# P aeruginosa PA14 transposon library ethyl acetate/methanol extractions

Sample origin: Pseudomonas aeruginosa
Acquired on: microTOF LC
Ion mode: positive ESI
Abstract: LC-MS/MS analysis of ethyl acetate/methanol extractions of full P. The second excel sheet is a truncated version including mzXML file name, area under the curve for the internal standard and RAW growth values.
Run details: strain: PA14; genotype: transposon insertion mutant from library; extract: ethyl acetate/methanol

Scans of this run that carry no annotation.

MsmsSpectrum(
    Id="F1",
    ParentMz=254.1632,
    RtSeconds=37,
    ms2={195.1127: 100, 167.1170: 19, 125.0712: 13, 196.1173: 9, 254.1615: 7, 194.1296: 7, 98.0614: 4, 154.0724: 3}
)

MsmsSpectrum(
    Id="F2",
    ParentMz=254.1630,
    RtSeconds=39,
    ms2={195.1128: 100, 167.1176: 26, 125.0715: 18, 196.1146: 12, 98.0602: 11, 254.1656: 8, 154.0723: 6, 194.1311: 5, 168.1190: 4, 234.9545: 4, 237.1303: 3, 193.0960: 3}
)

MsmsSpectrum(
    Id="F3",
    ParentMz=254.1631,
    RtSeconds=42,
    ms2={195.1146: 100, 167.1183: 31, 125.0702: 22, 196.1185: 15, 98.0608: 12, 254.1657: 9, 122.0977: 7, 194.1324: 5, 70.0659: 3}
)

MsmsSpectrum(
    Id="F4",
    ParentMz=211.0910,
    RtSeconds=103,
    ms2={211.0871: 100, 168.0689: 54, 196.0621: 48, 183.0941: 34, 110.0731: 15, 197.0643: 14, 169.0699: 10, 193.0695: 10, 144.0602: 8, 137.0705: 7, 93.0393: 7, 151.0904: 6, 155.1046: 6, 133.9837: 6, 178.0599: 5, 184.0695: 5, 111.0703: 5, 71.0647: 5, 120.0599: 5, 182.0885: 5, 163.0956: 4, 166.0721: 4}
)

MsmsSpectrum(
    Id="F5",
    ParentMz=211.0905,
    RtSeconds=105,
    ms2={168.0684: 100, 196.0602: 38, 183.0917: 36, 110.0747: 24, 197.0701: 16, 162.0957: 11, 77.0362: 10, 182.0884: 10, 169.0767: 8, 157.0874: 8, 88.0378: 7, 111.0784: 6, 131.0560: 5, 98.0535: 5, 156.9676: 5, 184.0979: 5, 140.0490: 5, 101.1022: 5, 141.0540: 5, 156.0770: 5, 148.1122: 4, 154.0663: 4}
)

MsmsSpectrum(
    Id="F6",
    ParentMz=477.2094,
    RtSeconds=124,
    ms2={229.1561: 100, 237.1207: 49, 378.1316: 46, 151.0623: 45, 150.0561: 30, 221.1012: 20, 233.1289: 20, 379.1367: 19, 141.0619: 19, 214.0519: 17, 230.1603: 17, 124.0739: 16, 376.1959: 16, 279.1341: 14, 286.1812: 14, 235.0665: 14, 255.1435: 13, 217.0942: 12, 245.0936: 12, 116.0710: 11, 86.1001: 10, 241.0589: 10}
)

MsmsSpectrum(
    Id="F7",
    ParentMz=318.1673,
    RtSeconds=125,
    ms2={300.1697: 100, 227.1205: 40, 84.0830: 36, 153.1023: 32, 244.1626: 32, 181.0953: 31, 125.0708: 26, 255.1133: 22, 228.1220: 19, 120.0842: 18, 160.0812: 16, 147.1119: 16, 301.1719: 14, 226.1586: 14, 129.1035: 13, 158.0688: 11, 148.1164: 10, 310.1557: 10, 201.1312: 10, 98.0622: 9, 177.0833: 9, 183.1567: 9}
)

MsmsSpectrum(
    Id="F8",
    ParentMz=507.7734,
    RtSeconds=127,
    ms2={217.1183: 100, 314.1670: 86, 474.2084: 56, 266.1223: 49, 363.1709: 31, 237.1147: 28, 191.0835: 22, 328.1776: 20, 345.1687: 20, 208.1030: 18, 181.0979: 17, 155.0926: 17, 70.0636: 17, 346.1577: 17, 327.1481: 17, 110.0744: 17, 473.2368: 16, 199.1106: 14, 180.1144: 14, 244.1281: 13, 209.0954: 13, 448.2537: 12}
)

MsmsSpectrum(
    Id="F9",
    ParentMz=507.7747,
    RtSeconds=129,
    ms2={217.1184: 100, 314.1728: 77, 363.1782: 55, 474.2123: 43, 266.1257: 43, 191.0808: 35, 346.1534: 30, 328.1806: 28, 345.1683: 24, 208.1083: 24, 110.0730: 21, 249.0995: 20, 246.1229: 19, 300.1442: 18, 473.2257: 18, 446.2197: 17, 155.0948: 16, 183.1460: 15, 199.1144: 14, 235.1174: 14, 181.0988: 13, 476.2495: 13}
)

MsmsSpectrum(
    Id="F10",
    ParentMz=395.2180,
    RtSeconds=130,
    ms2={266.1252: 100, 217.1138: 67, 110.0719: 57, 155.0927: 47, 245.1042: 45, 249.0995: 33, 234.1396: 21, 70.0636: 20, 156.0771: 19, 339.2047: 18, 221.1014: 17, 233.1061: 17, 267.1239: 17, 363.1743: 16, 116.0711: 15, 275.1193: 15, 345.1652: 14, 226.1170: 14, 248.1367: 14, 210.1046: 13, 322.1781: 13, 172.0727: 12}
)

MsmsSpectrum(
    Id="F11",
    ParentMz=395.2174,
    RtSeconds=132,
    ms2={110.0722: 100, 217.1165: 57, 266.1252: 54, 155.0929: 36, 249.0969: 34, 267.1279: 18, 322.1757: 18, 86.0933: 15, 111.0768: 14, 183.1445: 13, 209.0895: 13, 328.1458: 13, 393.2048: 12, 218.1186: 12, 248.1112: 12, 221.0970: 10, 327.1447: 10, 245.1172: 10, 195.1139: 10, 212.1272: 10, 164.0824: 9, 207.1290: 9}
)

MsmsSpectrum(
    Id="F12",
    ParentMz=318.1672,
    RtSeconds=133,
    ms2={300.1706: 100, 227.1177: 76, 153.1021: 44, 301.1757: 33, 147.1139: 21, 181.0959: 21, 217.1323: 19, 244.1624: 17, 120.0810: 15, 70.0643: 15, 228.1223: 14, 84.0826: 12, 283.1560: 12, 255.1100: 11, 254.1263: 11, 131.0735: 10, 125.0728: 10, 258.1558: 10, 176.1008: 9, 182.0648: 9, 159.0672: 9, 284.1146: 8}
)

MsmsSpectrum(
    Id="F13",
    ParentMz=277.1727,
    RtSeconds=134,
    ms2={70.0650: 100, 183.1504: 81, 211.1441: 53, 130.0513: 39, 86.0959: 38, 169.1373: 38, 244.1331: 29, 227.1039: 25, 137.0707: 24, 147.0752: 22, 170.1317: 21, 84.0458: 16, 212.1412: 14, 98.0559: 13, 116.0710: 13, 156.0828: 11, 129.1153: 10, 153.1424: 10, 248.1666: 10, 228.0955: 9, 100.0796: 9, 109.0426: 9}
)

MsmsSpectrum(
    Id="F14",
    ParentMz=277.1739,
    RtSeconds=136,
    ms2={211.1437: 100, 183.1504: 82, 227.1052: 62, 169.1342: 61, 86.0983: 33, 70.0661: 26, 244.1304: 24, 130.0506: 22, 264.1981: 15, 126.0555: 14, 197.1295: 13, 153.0973: 12, 84.0449: 11, 147.0790: 11, 137.0678: 9, 100.0764: 9, 115.0860: 9, 212.1437: 9, 72.0839: 8, 184.1520: 8, 213.1591: 6, 71.0664: 6}
)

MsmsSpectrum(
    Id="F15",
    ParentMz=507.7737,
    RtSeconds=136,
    ms2={314.1676: 100, 217.1170: 81, 363.1760: 70, 266.1252: 41, 213.1253: 40, 474.2098: 31, 446.2165: 28, 181.0967: 26, 327.1632: 25, 191.0839: 24, 345.1652: 23, 110.0770: 21, 328.1826: 21, 300.1388: 20, 201.1259: 20, 171.1445: 19, 473.2271: 19, 247.1291: 19, 211.1463: 17, 233.0925: 17, 237.1062: 16, 296.1588: 16}
)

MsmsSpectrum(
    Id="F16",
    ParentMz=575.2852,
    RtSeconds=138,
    ms2={428.2133: 100, 217.1319: 62, 331.1621: 52, 245.1272: 41, 226.1205: 28, 120.0821: 16, 429.2175: 15, 216.0959: 13, 234.1096: 13, 323.1750: 12, 218.1327: 10, 332.1657: 9, 70.0669: 9, 314.1352: 9, 246.1342: 8, 198.1220: 7, 342.1779: 7, 447.2542: 7, 227.1180: 6, 244.1221: 6, 247.1346: 4, 233.1290: 4}
)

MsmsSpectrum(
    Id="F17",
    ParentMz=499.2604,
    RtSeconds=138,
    ms2={217.1179: 100, 474.2088: 57, 346.1532: 51, 110.0749: 45, 363.1749: 44, 191.0839: 36, 183.1459: 32, 315.1896: 23, 199.1033: 23, 446.2030: 19, 314.1719: 18, 345.1591: 17, 181.1011: 15, 155.0915: 15, 230.1181: 15, 296.1657: 12, 218.1233: 11, 82.0495: 11, 475.2094: 11, 101.0641: 11, 120.0601: 11, 286.1274: 11}
)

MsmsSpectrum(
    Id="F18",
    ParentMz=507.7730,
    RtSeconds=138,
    ms2={217.1182: 100, 266.1273: 79, 233.1013: 46, 363.1772: 36, 474.2115: 35, 314.1705: 34, 346.1605: 27, 159.0914: 27, 215.1270: 23, 183.1187: 22, 213.1256: 22, 199.1483: 22, 237.1068: 21, 247.1273: 21, 235.1223: 20, 249.0976: 20, 238.1287: 19, 201.1275: 19, 187.1064: 19, 447.2180: 19, 261.0916: 18, 473.2126: 18}
)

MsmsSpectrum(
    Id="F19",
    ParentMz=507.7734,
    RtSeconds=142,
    ms2={217.1174: 100, 363.1743: 64, 314.1709: 63, 181.1000: 42, 110.0725: 42, 208.1018: 38, 474.2080: 38, 328.1648: 35, 191.0800: 32, 213.1243: 30, 337.1947: 29, 199.1125: 28, 266.1248: 28, 346.1552: 28, 328.6929: 25, 491.2293: 25, 244.1326: 24, 446.2063: 24, 473.2292: 24, 227.1148: 20, 246.1182: 17, 229.1494: 17}
)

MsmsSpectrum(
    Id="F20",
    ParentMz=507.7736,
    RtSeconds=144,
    ms2={217.1180: 100, 314.1693: 69, 474.2180: 46, 363.1743: 31, 346.1525: 28, 213.1259: 19, 266.1244: 19, 345.1622: 19, 208.1115: 18, 148.0471: 17, 181.0973: 16, 199.1096: 16, 227.1113: 16, 328.1694: 15, 191.0813: 15, 235.1243: 15, 300.1400: 15, 237.1191: 14, 223.1198: 14, 110.0737: 13, 328.6886: 12, 339.2105: 12}
)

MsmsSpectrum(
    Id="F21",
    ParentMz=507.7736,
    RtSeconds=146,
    ms2={217.1187: 100, 363.1790: 65, 314.1705: 60, 266.1262: 53, 181.0965: 51, 237.1146: 38, 346.1462: 34, 474.2083: 34, 337.1826: 32, 300.1662: 30, 110.0733: 29, 327.1458: 29, 235.1261: 29, 345.1700: 27, 328.1740: 26, 473.2226: 25, 155.0930: 23, 446.2142: 23, 255.1145: 22, 70.0636: 21, 318.1609: 21, 213.1243: 20}
)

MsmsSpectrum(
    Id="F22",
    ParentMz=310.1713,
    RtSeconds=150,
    ms2={244.1664: 100, 147.1130: 54, 217.1348: 48, 70.0659: 33, 130.0864: 30, 84.0818: 29, 104.0530: 27, 120.0820: 20, 245.1587: 13, 226.1516: 11, 129.1027: 11, 300.1740: 9, 181.0983: 8, 125.0775: 7, 218.1343: 6, 148.1204: 5, 93.0718: 5, 121.0816: 4, 227.1304: 4, 209.1297: 4, 263.1436: 4, 228.1342: 4}
)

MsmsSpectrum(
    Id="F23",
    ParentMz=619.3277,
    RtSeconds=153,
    ms2={244.1650: 100, 376.1766: 26, 201.1087: 26, 147.1135: 25, 391.2327: 16, 619.3274: 16, 488.2867: 15, 217.1326: 13, 104.0511: 13, 245.1517: 12, 377.1743: 8, 120.0840: 8, 358.1547: 8, 601.3314: 7, 181.0924: 7, 264.1403: 7, 326.2010: 7, 130.0876: 7, 328.1597: 6, 233.1191: 6, 183.1482: 6, 392.2407: 6}
)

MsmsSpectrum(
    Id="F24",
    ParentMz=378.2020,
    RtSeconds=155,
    ms2={229.1541: 100, 212.1054: 65, 167.0810: 45, 157.0610: 34, 195.0813: 32, 309.1454: 31, 213.1027: 29, 244.1674: 26, 121.0842: 26, 203.0659: 23, 150.0503: 21, 184.1028: 21, 178.0515: 20, 125.0769: 17, 120.0789: 17, 298.1454: 14, 70.0665: 14, 310.1407: 14, 175.0762: 13, 230.1601: 13, 168.0736: 13, 280.1637: 13}
)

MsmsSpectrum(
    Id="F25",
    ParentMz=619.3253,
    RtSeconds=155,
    ms2={244.1671: 100, 217.1325: 73, 376.1650: 31, 245.1399: 25, 619.3242: 23, 358.1596: 17, 201.1045: 16, 167.0818: 16, 218.1340: 13, 259.0847: 13, 360.1943: 13, 246.1276: 12, 488.2964: 11, 391.2353: 11, 230.1147: 11, 155.0730: 10, 316.1940: 9, 226.1595: 9, 362.1974: 9, 229.1480: 8, 328.1620: 8, 356.1166: 8}
)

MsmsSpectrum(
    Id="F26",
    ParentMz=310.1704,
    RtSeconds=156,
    ms2={244.1655: 100, 217.1323: 36, 147.1153: 29, 120.0830: 27, 104.0513: 25, 70.0643: 21, 84.0839: 17, 130.0852: 15, 226.1588: 15, 245.1633: 14, 218.1358: 12, 129.1029: 12, 126.0698: 8, 131.0855: 7, 179.1250: 7, 284.1684: 7, 181.1010: 7, 209.1193: 7, 151.0906: 6, 157.0878: 6, 235.1158: 6, 227.1609: 6}
)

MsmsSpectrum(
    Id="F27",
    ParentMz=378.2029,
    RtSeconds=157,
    ms2={229.1578: 100, 203.0645: 58, 212.1047: 58, 157.0627: 56, 183.1516: 42, 86.0963: 39, 309.1451: 37, 70.0657: 36, 201.1246: 35, 184.1056: 31, 300.1204: 30, 195.0735: 27, 263.1409: 27, 175.0713: 26, 167.0829: 26, 125.0720: 24, 230.1505: 24, 115.0563: 21, 308.1671: 18, 270.1437: 17, 211.1371: 16, 316.1490: 15}
)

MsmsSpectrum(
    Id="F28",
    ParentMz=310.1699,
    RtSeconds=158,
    ms2={244.1635: 100, 217.1328: 59, 120.0836: 29, 104.0526: 27, 147.1153: 24, 130.0820: 21, 70.0682: 14, 229.1077: 11, 84.0802: 10, 138.1101: 10, 171.1292: 9, 199.1394: 9, 220.0857: 9, 153.0874: 9, 142.0555: 9, 181.1101: 8, 226.1422: 8, 300.1612: 8, 115.0707: 8, 209.1106: 8, 218.1405: 8, 255.1234: 7}
)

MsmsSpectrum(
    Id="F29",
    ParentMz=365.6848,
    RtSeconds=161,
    ms2={244.1675: 100, 167.0807: 61, 217.1336: 26, 122.0625: 14, 245.1647: 13, 147.1136: 13, 215.0849: 13, 172.0911: 10, 184.1071: 10, 311.1708: 9, 71.0702: 9, 182.0946: 9, 227.1148: 9, 116.0710: 8, 148.1204: 8, 176.1094: 8, 101.1089: 7, 360.1869: 7, 139.0855: 7, 288.1580: 7, 204.0808: 7, 264.1301: 7}
)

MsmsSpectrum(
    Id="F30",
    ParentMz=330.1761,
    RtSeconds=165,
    ms2={217.1328: 100, 298.1598: 71, 169.0984: 59, 141.1037: 53, 245.1302: 50, 70.0650: 45, 183.1157: 36, 152.0929: 33, 120.0813: 32, 270.1596: 30, 72.0829: 28, 102.0553: 26, 246.1377: 24, 218.1397: 23, 229.1204: 21, 299.1414: 21, 227.1054: 20, 110.0665: 19, 199.1131: 19, 84.0451: 18, 118.0847: 16, 271.1551: 16}
)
